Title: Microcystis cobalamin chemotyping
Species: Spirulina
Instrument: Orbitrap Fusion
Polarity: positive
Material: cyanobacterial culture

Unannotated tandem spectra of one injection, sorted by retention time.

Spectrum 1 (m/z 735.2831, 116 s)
**ABUNDANT [over 40%]** 148.0603,219.0970
**LESS ABUNDANT [10 to 40%]** 201.0870
**LOW ABUNDANCE [up to 10%]** 126.0550,204.0865,220.0993,356.6626,388.7095,456.6655

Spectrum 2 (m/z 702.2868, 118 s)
**ABUNDANT [over 40%]** 200.1213,230.0956,244.1112
**LESS ABUNDANT [10 to 40%]** 186.1059
**LOW ABUNDANCE [up to 10%]** 60.0815,141.0477,231.0986,245.1132,310.1146,336.2734

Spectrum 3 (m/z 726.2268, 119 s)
**ABUNDANT [over 40%]** 268.0513
**LESS ABUNDANT [10 to 40%]** 164.9881,186.1057
**LOW ABUNDANCE [up to 10%]** 180.9828,224.0614,269.0539,286.0535,497.1277

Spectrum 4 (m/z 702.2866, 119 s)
**ABUNDANT [over 40%]** 200.1212,230.0955,244.1110
**LESS ABUNDANT [10 to 40%]** 186.1056
**LOW ABUNDANCE [up to 10%]** 60.0815,127.0324,141.0481,187.1093,231.0984,245.1153

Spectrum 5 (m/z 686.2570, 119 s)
**ABUNDANT [over 40%]** 310.1150,326.1099,457.1680
**LESS ABUNDANT [10 to 40%]** 184.0898,354.1044,361.0252,370.0986,398.0944
**LOW ABUNDANCE [up to 10%]** 167.0554,185.0978,186.1055,199.1133,225.0424,230.0958,239.0942,251.0416,295.0313,311.1183,327.1125,339.0223,355.0695,355.1081,356.0678,357.0654,359.0275,360.0282,369.1884,399.0972,413.1771,458.1738

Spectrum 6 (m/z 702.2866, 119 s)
**ABUNDANT [over 40%]** 200.1214,230.0954,244.1114
**LESS ABUNDANT [10 to 40%]** 186.1059
**LOW ABUNDANCE [up to 10%]** 60.0815,77.0084,116.8997,141.0481,231.0982,245.1127,293.1944,310.1172

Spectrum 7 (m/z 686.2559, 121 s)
**ABUNDANT [over 40%]** 310.1148,359.0278,360.0280,361.0257
**LESS ABUNDANT [10 to 40%]** 149.0448,167.0555,225.0419,226.0435,239.0943,240.0953,241.0926,285.0090,299.0624,300.0622,326.1094,355.0685,356.0704,357.0672,362.0265,398.0941,430.0891,431.0873,457.1687
**LOW ABUNDANCE [up to 10%]** 168.0555,184.0898,221.0843,227.0400,286.0097,287.0071,301.0588,336.2376,336.2713,354.1040,418.9923,419.9971,429.0882

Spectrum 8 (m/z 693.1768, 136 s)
**ABUNDANT [over 40%]** 154.0861,290.1595
**LESS ABUNDANT [10 to 40%]** 112.0506,169.0857,240.1227,272.1488
**LOW ABUNDANCE [up to 10%]** 94.0653,122.0599,153.1326,155.0898,168.1014,186.1125,216.1219,218.7904,228.1228,228.9739,241.1275,245.8007,258.1343,291.1623,342.1049,364.7683,429.8069,460.7367

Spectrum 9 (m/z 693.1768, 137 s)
**ABUNDANT [over 40%]** 112.0506,154.0861,290.1600
**LESS ABUNDANT [10 to 40%]** 169.0860,240.1222,272.1487
**LOW ABUNDANCE [up to 10%]** 52.9759,58.0658,94.0654,155.0891,161.0912,194.1261,200.1643,674.0096

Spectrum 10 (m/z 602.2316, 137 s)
**ABUNDANT [over 40%]** 58.0658,281.1128,313.1394,441.1853,472.2279
**LESS ABUNDANT [10 to 40%]** 83.0496,98.0604,100.0760,110.0602,111.0442,111.0917,112.0505,136.0753,151.0861,154.0859,177.1023,178.0858,180.0655,191.1176,195.0761,210.1112,221.0918,222.0757,223.1443,224.1277,237.1232,239.1019,271.1273,300.1920,326.1708,344.1818,391.1515,454.2192
**LOW ABUNDANCE [up to 10%]** 128.0706,141.1019,278.0787

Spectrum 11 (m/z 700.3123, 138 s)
**ABUNDANT [over 40%]** 173.0919
**LESS ABUNDANT [10 to 40%]** 85.0288,145.0970,147.0762,248.1234
**LOW ABUNDANCE [up to 10%]** 53.0408,71.0496,73.8875,74.0606,87.0448,111.0441,131.0704,140.0711,155.0817,161.0800,169.0957,174.0953,177.0757,197.0924,211.0013,215.1025,239.7702,245.1449,290.1338,340.1523,413.4287,614.8521

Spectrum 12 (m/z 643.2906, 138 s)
**ABUNDANT [over 40%]** 191.1023
**LESS ABUNDANT [10 to 40%]** 74.0606,85.0287,173.0922
**LOW ABUNDANCE [up to 10%]** 97.9472,99.0444,101.0605,101.0713,131.0705,147.0763,161.0811,162.8120,211.9427,215.1017,233.1123,240.0973,244.0498,257.1237,283.1276,319.1497,332.1068,368.1551

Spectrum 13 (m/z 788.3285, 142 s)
**ABUNDANT [over 40%]** 175.1073,203.1024
**LESS ABUNDANT [10 to 40%]** 85.0289,130.0863,157.0969,185.0915,235.0919,274.1028,318.1270,336.1395
**LOW ABUNDANCE [up to 10%]** 71.0496,74.0607,84.0449,126.9158,134.0443,150.0543,184.0006,185.1356,204.1057,274.1285,428.1648,475.0468,704.4847

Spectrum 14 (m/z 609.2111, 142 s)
**ABUNDANT [over 40%]** 316.0996
**LESS ABUNDANT [10 to 40%]** 91.0577,239.0932,355.0711
**LOW ABUNDANCE [up to 10%]** 52.0567,55.9136,145.0746,252.1319,269.2847,285.0070,305.7009,317.1043,382.1995,392.1120,439.9666,491.3540

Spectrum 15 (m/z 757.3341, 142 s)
**ABUNDANT [over 40%]** 74.0606,216.0977,288.1182,305.1441
**LESS ABUNDANT [10 to 40%]** 85.0289,131.0705,171.0765,199.0711,204.0979,240.0961,242.1130,299.0607,336.1230,336.1974,746.1461
**LOW ABUNDANCE [up to 10%]** 79.0443,82.9009,91.0578,113.0341,129.0657,227.0995,380.1375

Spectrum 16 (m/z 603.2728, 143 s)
**ABUNDANT [over 40%]** 362.1663
**LESS ABUNDANT [10 to 40%]** 213.0980,320.1445
**LOW ABUNDANCE [up to 10%]** 188.1028,230.1249,345.1395,363.1692

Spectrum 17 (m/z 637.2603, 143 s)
**ABUNDANT [over 40%]** 200.0849,276.1009
**LESS ABUNDANT [10 to 40%]** 244.0749,362.1664
**LOW ABUNDANCE [up to 10%]** 188.1020,201.0882,202.1003,213.0973,230.1239,232.1109,277.1026,320.1450,345.1393,363.1695

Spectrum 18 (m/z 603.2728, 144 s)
**ABUNDANT [over 40%]** 362.1664
**LESS ABUNDANT [10 to 40%]** 213.0976,320.1449
**LOW ABUNDANCE [up to 10%]** 69.0342,85.0289,85.0652,87.0447,101.0601,105.0548,120.0658,188.1025,200.0919,230.1242,262.1282,321.1480,345.1399,363.1693

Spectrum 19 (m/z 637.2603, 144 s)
**ABUNDANT [over 40%]** 200.0849,276.1006
**LESS ABUNDANT [10 to 40%]** 244.0744,362.1673
**LOW ABUNDANCE [up to 10%]** 61.0581,77.9707,201.0886,213.0984,232.1106,277.1044,363.1692

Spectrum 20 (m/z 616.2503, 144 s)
**ABUNDANT [over 40%]** 255.0905,362.1670
**LESS ABUNDANT [10 to 40%]** 414.0993
**LOW ABUNDANCE [up to 10%]** 95.8883,100.9103,157.0075,179.9507,182.8759,211.0999,213.0973,253.9386,320.1457,547.5403

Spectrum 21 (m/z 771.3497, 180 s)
**ABUNDANT [over 40%]** 145.0970,147.0763,173.0919
**LESS ABUNDANT [10 to 40%]** 230.1129,319.1599
**LOW ABUNDANCE [up to 10%]** 65.0699,74.0606,85.0288,99.0443,100.1255,129.0656,150.0551,161.0918,187.1081,218.1132,221.0924,239.1010,272.1252,380.4254,425.7046,444.8368,515.4141

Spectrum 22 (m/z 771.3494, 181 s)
**ABUNDANT [over 40%]** 145.0970,173.0918
**LESS ABUNDANT [10 to 40%]** 147.0762,218.1139,319.1608
**LOW ABUNDANCE [up to 10%]** 74.0607,85.0288,101.0709,129.0658,150.0546,161.0925,174.0954,187.1073,197.0928,212.1015,221.0908,230.1133,237.1211,255.1339,257.1230,283.1301,301.1502,581.1312,765.6043

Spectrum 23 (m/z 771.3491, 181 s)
**ABUNDANT [over 40%]** 145.0970,173.0918
**LESS ABUNDANT [10 to 40%]** 147.0762,218.1133,230.1133,319.1603
**LOW ABUNDANCE [up to 10%]** 65.9249,85.0287,86.1124,122.0698,129.0659,150.0545,186.8797,197.0907,255.1330,301.1512,400.0581,545.6886,747.1222

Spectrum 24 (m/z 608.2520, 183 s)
**ABUNDANT [over 40%]** 503.2096
**LESS ABUNDANT [10 to 40%]** 357.1513,504.2134
**LOW ABUNDANCE [up to 10%]** 128.0318,169.0462,238.0686,315.1045,316.1058,336.2773,375.1623,420.1461,564.2634,608.2515

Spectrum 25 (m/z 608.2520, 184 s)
**ABUNDANT [over 40%]** 503.2094
**LESS ABUNDANT [10 to 40%]** 315.1049,357.1519,504.2118
**LOW ABUNDANCE [up to 10%]** 128.0318,207.9672,238.0677,375.1610,420.1452,425.6935,549.0226

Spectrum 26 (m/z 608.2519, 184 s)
**ABUNDANT [over 40%]** 503.2088
**LESS ABUNDANT [10 to 40%]** 357.1521,504.2128
**LOW ABUNDANCE [up to 10%]** 51.9345,82.9022,128.0320,169.0469,178.8930,214.1543,229.1045,238.0686,277.2345,315.1024,336.2602,336.2945,336.3727,375.1618,526.1796,553.0023,608.2505

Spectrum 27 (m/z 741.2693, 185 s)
**ABUNDANT [over 40%]** 355.1493,387.1756,418.2173
**LESS ABUNDANT [10 to 40%]** 58.0659,134.0597,134.0809,162.0543,180.0652,191.1178,295.1285,297.1805,313.1393,388.1788
**LOW ABUNDANCE [up to 10%]** 89.0604,96.0813,112.0509,132.0810,136.0759,148.0753,149.1072,150.0915,151.0862,164.1069,172.0969,178.0867,195.0763,209.1288,222.0755,226.0830,265.1547,284.1481,311.1606,356.1519,368.1826,400.2092,419.2214

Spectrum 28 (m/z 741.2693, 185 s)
**ABUNDANT [over 40%]** 355.1493,387.1756,418.2176
**LESS ABUNDANT [10 to 40%]** 58.0659,134.0599,134.0809,162.0549,180.0652,191.1176,222.0755,295.1286,297.1805,313.1385
**LOW ABUNDANCE [up to 10%]** 89.0601,96.0813,112.0507,132.0809,136.0755,138.0544,149.1071,150.0913,151.0862,164.1067,178.0865,194.0809,195.0765,209.1277,239.1016,265.1548,284.1492,311.1608,356.1527,388.1778,390.2243,400.2113,419.2205

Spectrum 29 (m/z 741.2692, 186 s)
**ABUNDANT [over 40%]** 355.1495,387.1754,418.2176
**LESS ABUNDANT [10 to 40%]** 58.0658,134.0602,134.0811,162.0549,164.1069,180.0656,191.1175,222.0761,295.1272,297.1801,313.1391,356.1536,388.1791
**LOW ABUNDANCE [up to 10%]** 89.0600,96.0812,112.0503,132.0803,136.0756,149.1073,150.0914,151.0862,178.0858,194.0809,195.0763,239.1037,296.1316,311.1606,324.1937,368.1800,374.2290,390.2238,400.2060,419.2206

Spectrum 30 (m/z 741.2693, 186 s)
**ABUNDANT [over 40%]** 355.1496,387.1752,418.2165
**LESS ABUNDANT [10 to 40%]** 58.0659,134.0809,136.0758,162.0549,180.0661,191.1175,238.0941,239.0961,295.1284,297.1803,313.1374,356.1526
**LOW ABUNDANCE [up to 10%]** 132.0812,134.0598,136.1226,178.0868,194.1940,195.0773,220.0828,248.8521,305.7572,341.7129,354.2091,368.1824,390.7619,400.2073,419.2218,447.1058,698.0347
